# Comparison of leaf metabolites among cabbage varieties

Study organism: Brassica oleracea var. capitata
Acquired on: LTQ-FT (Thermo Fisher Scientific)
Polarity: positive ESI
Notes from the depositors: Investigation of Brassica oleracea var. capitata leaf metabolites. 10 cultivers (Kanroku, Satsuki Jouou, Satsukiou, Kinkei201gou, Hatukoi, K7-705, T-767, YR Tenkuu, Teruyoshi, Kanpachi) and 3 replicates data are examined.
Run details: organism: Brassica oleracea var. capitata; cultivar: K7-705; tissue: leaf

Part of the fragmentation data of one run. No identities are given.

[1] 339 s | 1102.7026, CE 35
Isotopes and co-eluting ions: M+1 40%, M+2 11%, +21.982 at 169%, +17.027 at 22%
339.1937 6
485.2744 18
486.2750 12
504.2993 4
607.3632 10
608.3228 8
647.2605 24
648.2231 16
665.2979 100
666.3066 69
892.3501 11
893.4191 4
971.4658 5
989.4297 5
1043.5764 13
1044.4614 21
1083.4889 11
1084.5681 29

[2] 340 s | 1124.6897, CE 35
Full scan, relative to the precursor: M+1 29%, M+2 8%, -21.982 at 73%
994.6104 6
995.6428 6
1038.6042 4
1065.6023 91
1066.6157 100
1095.5955 4
1096.5924 3
1105.6108 22
1106.6249 25

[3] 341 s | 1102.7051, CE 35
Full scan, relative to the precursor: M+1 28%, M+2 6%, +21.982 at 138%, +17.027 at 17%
339.2269 7
485.2678 20
486.3013 23
487.3881 7
607.3060 14
608.3871 10
647.2500 42
648.2729 32
665.2361 95
666.2677 100
891.3881 7
892.3411 13
893.3496 9
1043.3181 10
1044.4822 26
1074.6382 7
1083.4915 12
1084.6053 52

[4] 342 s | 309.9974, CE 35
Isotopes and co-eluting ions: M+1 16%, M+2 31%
175.0960 3
177.0863 6
202.0865 9
204.0099 19
208.1057 5
209.1302 6
240.0587 3
244.0617 29
245.2186 9
246.0281 55
247.0258 8
267.9313 50
281.9895 100

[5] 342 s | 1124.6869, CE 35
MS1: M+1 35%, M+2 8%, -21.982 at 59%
995.6018 8
1038.6356 4
1065.7614 31
1066.6456 100
1096.7273 3
1105.5966 4
1106.6267 29

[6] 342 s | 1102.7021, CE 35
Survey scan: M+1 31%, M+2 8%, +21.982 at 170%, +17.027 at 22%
339.2874 6
485.3740 19
486.3025 17
505.4023 7
607.2676 9
608.3257 11
647.3081 26
648.3062 26
665.2432 80
666.2538 100
892.4326 10
893.5709 8
989.4861 7
1043.7863 10
1044.5824 20
1074.5867 7
1083.6975 9
1084.5380 47

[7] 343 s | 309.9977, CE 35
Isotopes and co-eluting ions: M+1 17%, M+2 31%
175.0801 4
176.9909 5
201.9605 8
204.0011 17
208.1364 5
209.0998 7
211.0701 3
244.0238 25
245.1653 6
246.0901 56
247.1075 8
267.9417 54
281.9890 100

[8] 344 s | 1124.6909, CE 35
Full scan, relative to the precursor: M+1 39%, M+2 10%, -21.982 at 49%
994.4399 3
995.5547 8
1038.6068 4
1065.5790 33
1066.5803 100
1096.6216 3
1105.6661 7
1106.6135 24

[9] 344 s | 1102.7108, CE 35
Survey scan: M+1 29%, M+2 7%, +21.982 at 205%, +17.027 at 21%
339.2105 8
485.3196 20
486.2529 18
487.3470 6
607.3094 11
608.2742 7
647.2688 31
648.3360 23
665.2546 100
666.3493 82
891.5354 6
892.6074 14
893.5209 6
971.5730 6
1043.3556 11
1044.4440 26
1083.8944 17
1084.6338 30

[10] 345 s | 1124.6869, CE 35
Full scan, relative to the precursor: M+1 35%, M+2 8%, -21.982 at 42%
995.6953 6
1038.6106 4
1065.6592 44
1066.6135 100
1096.6200 3
1105.5856 8
1106.5798 25

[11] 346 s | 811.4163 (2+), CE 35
666.1501 13
679.8297 26
680.5091 27
722.6940 12
736.6000 100
737.4249 16
787.8498 10
788.5948 11
793.2874 7
793.9991 4
802.1515 4
994.4184 4
1065.4700 6
1066.5574 4
1164.5427 15
1165.5911 11
1221.6047 6
1222.5508 4

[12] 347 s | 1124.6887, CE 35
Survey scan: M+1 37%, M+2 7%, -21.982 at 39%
994.5164 5
995.6313 7
1037.6565 3
1038.6530 3
1065.6963 77
1066.6205 100
1096.6995 4
1105.6217 15
1106.6527 26

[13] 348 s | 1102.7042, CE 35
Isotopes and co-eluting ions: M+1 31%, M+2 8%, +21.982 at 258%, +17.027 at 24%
339.0706 9
485.2290 24
486.3073 17
504.1896 6
607.2321 9
608.3079 6
647.3011 32
648.2665 22
665.2203 100
666.3134 71
891.4158 8
892.2743 11
893.2437 5
971.4493 5
1043.4249 12
1044.4166 20
1083.5151 19
1084.5225 38

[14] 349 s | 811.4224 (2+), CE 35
665.8137 10
666.5393 13
680.0868 69
681.0075 13
722.6213 21
736.3555 78
737.0056 100
788.1254 26
788.9547 7
793.6188 14
801.6880 8
1065.5906 9
1066.5073 6
1164.4939 22
1165.5355 19
1166.5991 5
1221.5865 7
1222.5665 8

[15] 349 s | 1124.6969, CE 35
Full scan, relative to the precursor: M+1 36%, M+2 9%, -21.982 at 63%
994.5262 5
995.5836 7
1038.6357 3
1065.6440 67
1066.6138 100
1096.6931 4
1105.6417 15
1106.6035 25

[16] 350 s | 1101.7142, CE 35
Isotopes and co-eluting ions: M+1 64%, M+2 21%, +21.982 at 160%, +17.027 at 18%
339.2001 5
485.2692 16
486.1924 6
504.2886 5
598.4491 3
607.2720 12
632.2606 5
647.2994 29
665.2559 100
745.2945 6
891.3486 4
892.4596 7
970.3563 4
1043.3997 22
1083.6704 26

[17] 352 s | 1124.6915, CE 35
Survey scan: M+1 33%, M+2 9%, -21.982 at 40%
994.5789 5
995.6143 7
1038.5819 4
1065.7316 64
1066.6239 100
1067.6968 3
1096.6299 4
1105.6509 14
1106.6896 26

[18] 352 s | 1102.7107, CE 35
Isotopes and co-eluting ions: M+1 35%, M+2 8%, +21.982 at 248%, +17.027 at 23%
339.1110 7
485.3472 21
486.2537 20
487.1920 7
607.3270 13
608.2817 9
647.3284 32
648.3888 26
665.2977 100
666.3004 91
891.4382 7
892.4070 12
893.3794 7
971.4966 7
989.4330 6
1044.4429 21
1083.6665 14
1084.5558 36

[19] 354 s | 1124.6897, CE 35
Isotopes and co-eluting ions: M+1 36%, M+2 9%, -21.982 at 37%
994.5468 5
995.6431 6
1037.6370 3
1038.6727 5
1065.6489 72
1066.5972 100
1095.5435 3
1096.6721 3
1105.6252 17
1106.5802 26

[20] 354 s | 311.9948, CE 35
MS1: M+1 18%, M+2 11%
177.1940 4
204.0057 16
205.9543 10
209.1707 3
210.1329 5
211.1240 5
246.0250 55
247.1411 12
248.0921 28
249.0777 5
270.0159 54
283.9143 100

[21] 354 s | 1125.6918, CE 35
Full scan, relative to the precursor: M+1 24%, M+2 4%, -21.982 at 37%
995.6270 6
996.6583 5
1066.6052 100
1067.6210 82
1096.5326 3
1106.5818 21
1107.6417 21

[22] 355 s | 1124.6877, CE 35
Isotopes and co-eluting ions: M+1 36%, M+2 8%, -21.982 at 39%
994.5499 5
995.6218 7
1038.6531 3
1065.6357 58
1066.6252 100
1096.6973 4
1105.6309 13
1106.6396 25

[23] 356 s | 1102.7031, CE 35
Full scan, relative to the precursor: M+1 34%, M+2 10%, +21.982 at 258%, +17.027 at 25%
339.1911 9
357.2115 5
485.3489 22
486.3181 18
504.1436 4
607.2606 11
647.2363 30
648.3753 19
665.2002 100
666.2581 70
891.4769 9
892.4091 11
893.4358 4
971.4037 5
1043.4492 14
1044.4084 17
1083.7333 24
1084.7004 30

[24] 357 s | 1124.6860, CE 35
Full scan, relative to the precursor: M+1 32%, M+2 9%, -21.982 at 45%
994.5874 6
995.5474 8
1038.6362 4
1065.6376 73
1066.6211 100
1096.6780 4
1105.7722 20
1106.6766 21

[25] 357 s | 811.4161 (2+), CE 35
666.2043 14
666.9752 5
680.1040 54
681.0238 19
722.8508 23
736.3304 54
736.9904 100
788.2289 25
789.1072 6
793.4588 9
801.7570 7
1065.4135 11
1066.4517 8
1164.4934 16
1165.5471 20
1166.5522 8
1221.6250 6
1222.6140 10

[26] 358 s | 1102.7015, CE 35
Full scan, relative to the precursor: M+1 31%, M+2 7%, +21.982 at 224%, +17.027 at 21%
339.2736 10
485.3679 26
486.2535 22
487.3151 7
607.3098 9
608.3411 8
647.2985 27
648.2907 32
665.2703 98
666.3949 100
746.2493 7
892.3202 11
893.3459 9
971.4253 10
989.2245 6
1044.3591 32
1083.6151 14
1084.4667 43

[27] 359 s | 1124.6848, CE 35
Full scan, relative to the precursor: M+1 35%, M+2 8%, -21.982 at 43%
994.5399 4
995.5240 7
1065.6189 50
1066.6332 100
1096.6917 4
1105.6556 11
1106.6194 23

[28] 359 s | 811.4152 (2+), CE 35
666.3889 14
680.2134 38
681.0214 13
723.0642 9
728.0908 3
736.9109 100
737.9786 6
788.5668 23
793.3814 7
794.2492 7
995.5039 3
1065.4891 4
1066.5924 8
1164.5513 7
1165.5282 11
1166.6172 6
1222.5686 4

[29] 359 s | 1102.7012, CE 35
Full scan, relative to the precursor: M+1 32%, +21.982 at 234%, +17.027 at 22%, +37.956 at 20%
339.2143 7
485.2976 21
486.2328 16
607.2676 9
608.3268 8
632.4938 6
647.2560 31
648.3046 27
665.2499 100
666.3250 75
891.3112 6
892.3517 15
893.3473 6
971.5607 9
1043.6018 13
1044.4523 20
1083.7416 22
1084.6959 35

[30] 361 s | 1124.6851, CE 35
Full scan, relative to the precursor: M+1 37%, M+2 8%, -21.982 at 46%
994.5916 6
995.5654 7
1038.6808 4
1065.5997 86
1066.5908 100
1095.5792 3
1096.7488 3
1105.6840 20
1106.6515 26

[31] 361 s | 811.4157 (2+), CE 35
666.4882 12
680.3365 66
722.8050 12
723.5104 5
728.0292 4
736.7456 100
737.5082 41
788.3730 23
793.5817 12
802.1408 6
995.4666 4
1065.6101 5
1066.5653 9
1164.5039 11
1165.5850 19
1166.5339 8
1221.6229 4
1222.5275 8

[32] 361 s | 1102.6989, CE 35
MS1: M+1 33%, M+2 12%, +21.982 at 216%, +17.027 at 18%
339.2124 8
485.3409 16
486.2392 21
487.2857 5
599.5067 4
607.2301 10
608.2054 10
647.2299 28
648.3333 30
665.2591 96
666.3900 100
892.3890 14
893.4509 8
971.6963 8
1043.7982 6
1044.4863 20
1083.7249 12
1084.5796 41

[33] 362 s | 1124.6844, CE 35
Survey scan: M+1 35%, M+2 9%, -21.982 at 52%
994.5625 7
995.6056 7
1038.6532 4
1065.6199 83
1066.6051 100
1095.6587 4
1105.6467 20
1106.6150 27

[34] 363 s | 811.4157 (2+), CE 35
666.0670 13
666.7957 7
680.2059 63
680.9925 22
722.7407 19
728.0877 9
736.7692 100
737.4086 31
738.0132 6
788.2050 13
788.8851 16
793.6395 9
1065.5847 6
1066.5369 8
1164.5713 8
1165.6061 26
1166.5778 8
1222.4841 9

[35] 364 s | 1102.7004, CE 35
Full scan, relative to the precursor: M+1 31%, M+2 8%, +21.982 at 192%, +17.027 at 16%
391.1899 6
485.3207 18
486.2505 21
487.2875 7
607.1868 9
608.3415 9
647.3015 22
648.2941 29
665.2242 96
666.3500 100
891.8395 7
892.5414 12
893.4069 7
971.3037 9
989.5881 6
1044.4513 37
1083.8230 13
1084.6694 45

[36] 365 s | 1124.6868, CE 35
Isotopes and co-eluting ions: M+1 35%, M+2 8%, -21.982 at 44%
994.5769 5
995.5975 5
1038.6089 4
1065.6458 48
1066.5977 100
1067.5476 4
1096.6885 3
1105.6562 9
1106.6293 25

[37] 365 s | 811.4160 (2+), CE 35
666.1494 13
679.8021 18
680.4666 43
723.0607 11
727.8626 6
736.6884 100
737.5652 28
787.9681 7
788.7833 19
793.1426 6
794.0730 7
802.0687 7
1065.4666 6
1066.5675 5
1164.5046 13
1165.5383 15
1166.5408 5
1222.4894 6

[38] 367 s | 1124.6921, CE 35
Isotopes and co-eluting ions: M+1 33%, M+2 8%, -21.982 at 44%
994.5787 5
995.6189 6
1038.6112 4
1065.6101 65
1066.6006 100
1096.6506 4
1105.6346 15
1106.6177 27

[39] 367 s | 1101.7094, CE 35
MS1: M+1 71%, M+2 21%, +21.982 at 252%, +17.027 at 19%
339.1630 5
391.3794 4
485.2342 15
486.1651 7
504.1210 6
514.2665 5
598.2874 5
607.2876 10
647.2476 25
665.3260 100
745.2201 3
834.4860 3
891.4275 5
892.2931 4
970.3839 5
988.3922 4
1043.4210 23
1083.5144 23

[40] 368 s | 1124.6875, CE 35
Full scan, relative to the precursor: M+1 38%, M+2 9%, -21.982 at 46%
994.4572 4
995.5648 9
1038.6868 3
1065.6071 48
1066.6218 100
1096.6556 4
1105.7303 11
1106.6689 20

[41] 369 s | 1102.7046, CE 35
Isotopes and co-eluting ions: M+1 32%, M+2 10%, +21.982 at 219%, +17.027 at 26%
339.2419 9
485.3336 19
486.3311 22
487.3212 8
504.1782 5
607.2078 10
608.2256 10
632.4163 5
647.4821 26
648.3210 24
665.2776 69
666.3368 100
892.3759 12
893.3391 5
971.3129 8
1044.4170 39
1083.8129 5
1084.6199 47

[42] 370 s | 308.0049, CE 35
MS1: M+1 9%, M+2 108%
175.0359 8
180.1418 3
202.0359 29
208.0779 9
209.0444 8
223.0839 4
237.9818 3
244.0376 83
245.1650 12
266.0074 57
279.9531 100

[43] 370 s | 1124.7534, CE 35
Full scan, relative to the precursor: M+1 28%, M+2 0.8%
995.5994 8
1038.5702 4
1065.7515 8
1066.6499 100
1067.5461 6
1096.6819 4
1106.6208 28

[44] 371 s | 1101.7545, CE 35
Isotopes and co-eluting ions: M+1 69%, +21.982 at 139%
339.2834 6
372.2076 3
485.3191 14
486.3561 5
504.3232 6
514.2916 3
536.3115 4
607.2740 8
647.2968 24
665.2479 100
745.2114 4
891.2882 8
892.3669 6
970.3912 6
988.5059 5
1043.4442 19
1073.3439 4
1083.6979 16

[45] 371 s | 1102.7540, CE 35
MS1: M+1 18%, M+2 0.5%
339.1384 8
340.2711 4
485.3812 21
486.3777 21
487.3793 6
607.3940 7
608.3521 8
633.3485 4
647.3126 25
648.4627 24
665.2918 72
666.2404 100
892.4724 13
893.4366 10
971.4891 12
989.3781 6
1044.4818 32
1084.5922 45

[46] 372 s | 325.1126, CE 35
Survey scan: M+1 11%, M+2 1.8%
127.1441 6
145.0614 6
162.9139 12
216.9978 3
252.9773 10
258.9102 12
271.0602 26
288.7689 100
307.1047 5

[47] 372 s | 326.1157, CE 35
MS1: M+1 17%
127.0909 4
128.0919 4
145.1090 5
146.0503 6
163.0126 6
164.0882 6
224.1200 4
248.1644 3
254.1956 9
259.2580 9
260.0377 10
269.1676 6
272.0800 29
282.0050 11
289.1497 21
289.9589 100
308.0592 8

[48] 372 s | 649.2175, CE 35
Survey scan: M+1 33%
271.1380 26
287.2740 32
288.8404 8
325.0916 100
377.0547 8
437.2085 23
622.6150 15

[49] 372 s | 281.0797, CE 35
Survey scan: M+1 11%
152.1709 5
217.0814 100

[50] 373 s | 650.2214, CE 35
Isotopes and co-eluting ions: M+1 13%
325.0438 100
429.4346 10
590.2314 17
623.3317 85

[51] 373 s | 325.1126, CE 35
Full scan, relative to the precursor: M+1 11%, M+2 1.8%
127.0895 7
144.9778 9
163.0285 11
223.1496 3
247.0341 3
253.0139 10
258.2468 5
259.0065 11
271.1201 25
288.8064 100
307.0273 8

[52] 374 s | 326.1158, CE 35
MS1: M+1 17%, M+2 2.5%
127.0095 5
145.1722 4
163.0965 8
164.0605 8
224.1282 4
254.0700 10
258.8065 4
259.9228 10
269.3294 12
272.0791 29
282.0688 11
288.7988 9
289.8889 100
308.0236 7

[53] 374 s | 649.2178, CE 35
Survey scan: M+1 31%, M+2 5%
288.9932 26
307.2893 86
437.2505 75
457.1169 20
621.4589 100

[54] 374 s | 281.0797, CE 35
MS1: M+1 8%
152.1184 6
217.0333 100

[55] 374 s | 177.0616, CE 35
61.1344 26
134.0725 100

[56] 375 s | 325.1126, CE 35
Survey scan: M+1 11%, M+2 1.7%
127.1058 7
145.0140 9
163.0445 14
217.0125 3
222.9850 5
247.1409 4
253.0438 12
258.8018 18
271.0185 32
288.2541 21
288.9287 100
306.9819 8

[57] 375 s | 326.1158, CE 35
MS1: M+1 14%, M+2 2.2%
127.0816 5
145.0398 5
146.1606 5
163.0450 7
164.1043 6
224.2711 4
248.1484 3
254.0059 13
260.0810 8
269.2616 10
271.9948 29
282.2292 15
288.8306 11
289.9348 100
307.9398 8

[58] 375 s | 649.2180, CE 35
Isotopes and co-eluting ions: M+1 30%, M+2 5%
436.9150 100
487.0099 27

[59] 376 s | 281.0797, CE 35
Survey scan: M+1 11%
152.0379 6
217.1028 100

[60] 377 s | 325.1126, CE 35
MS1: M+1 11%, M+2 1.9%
127.0617 6
145.0870 9
162.9648 13
222.8993 4
247.0846 3
253.0901 9
258.2285 4
259.0020 11
270.9719 27
288.7995 100
307.0644 6

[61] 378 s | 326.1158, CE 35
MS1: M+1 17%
127.0953 5
144.9816 7
146.1020 6
162.9549 9
164.0997 9
248.1981 3
254.0157 12
259.1355 5
259.9504 14
269.2751 12
270.2971 4
272.0581 31
281.9992 12
289.3215 34
289.9323 100
308.0083 11

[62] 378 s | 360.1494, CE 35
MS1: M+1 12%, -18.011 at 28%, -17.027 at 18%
163.1537 3
180.0478 10
198.0548 5
288.7936 8
324.9076 100
342.0414 8

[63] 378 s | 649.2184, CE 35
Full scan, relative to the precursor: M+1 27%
324.9644 63
410.8773 34
437.8715 38
484.0674 21
487.3066 27
631.2999 100

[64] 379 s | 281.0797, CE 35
152.1711 6
217.1621 100

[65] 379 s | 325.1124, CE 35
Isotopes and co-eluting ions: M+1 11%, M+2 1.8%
127.1585 8
145.0773 10
163.1217 14
223.1728 3
247.0501 4
253.1417 9
258.7272 18
271.0190 32
288.2408 20
288.9290 100
307.0328 7

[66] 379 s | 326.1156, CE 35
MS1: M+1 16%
128.0597 4
146.1321 4
163.0335 5
164.0764 6
213.2027 3
247.9896 4
253.9460 10
258.9981 3
259.9539 11
268.1708 22
269.2634 100
270.2105 17
272.0773 24
282.0575 20
289.2469 19
289.9040 72
308.0774 6

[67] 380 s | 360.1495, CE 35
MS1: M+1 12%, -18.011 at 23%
163.0186 3
180.0749 8
198.0643 4
288.8674 7
324.8337 100
342.1400 8
343.0166 5

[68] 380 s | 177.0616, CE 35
61.1142 26
134.0145 100

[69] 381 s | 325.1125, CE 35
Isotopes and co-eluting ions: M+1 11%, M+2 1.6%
145.0022 10
162.9221 14
222.9542 3
247.1708 4
253.0707 11
258.8510 15
268.1968 6
269.2044 3
270.9677 31
288.1555 15
288.8694 100
306.9734 7

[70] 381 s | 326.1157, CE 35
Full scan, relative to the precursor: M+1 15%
128.0829 3
145.0984 6
163.1234 3
254.1064 7
260.0004 6
268.2057 30
269.1635 100
270.1754 10
272.0222 15
281.9997 18
289.0028 6
289.8140 71
307.8717 6

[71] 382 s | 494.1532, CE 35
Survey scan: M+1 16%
152.1799 100
313.6905 13
331.7361 11
403.9700 4
475.8727 12

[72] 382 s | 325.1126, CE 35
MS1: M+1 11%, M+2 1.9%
127.1528 9
145.0873 10
163.1418 12
216.9910 3
223.0677 3
247.1492 4
252.9778 11
258.8591 14
268.1864 9
269.2316 4
271.0497 29
288.1616 21
288.9988 100
307.0766 8

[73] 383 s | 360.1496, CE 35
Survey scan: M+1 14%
180.0280 6
198.1144 5
289.0671 9
306.9720 5
324.8453 100
342.2363 6
342.9545 18

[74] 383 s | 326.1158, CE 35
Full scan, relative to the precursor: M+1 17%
127.0917 5
163.1115 7
163.9715 8
213.1795 5
224.0183 5
248.0756 6
253.9592 11
259.8247 20
269.2186 90
270.1873 24
272.0093 35
282.1114 25
289.2755 31
290.0029 100
307.9075 11
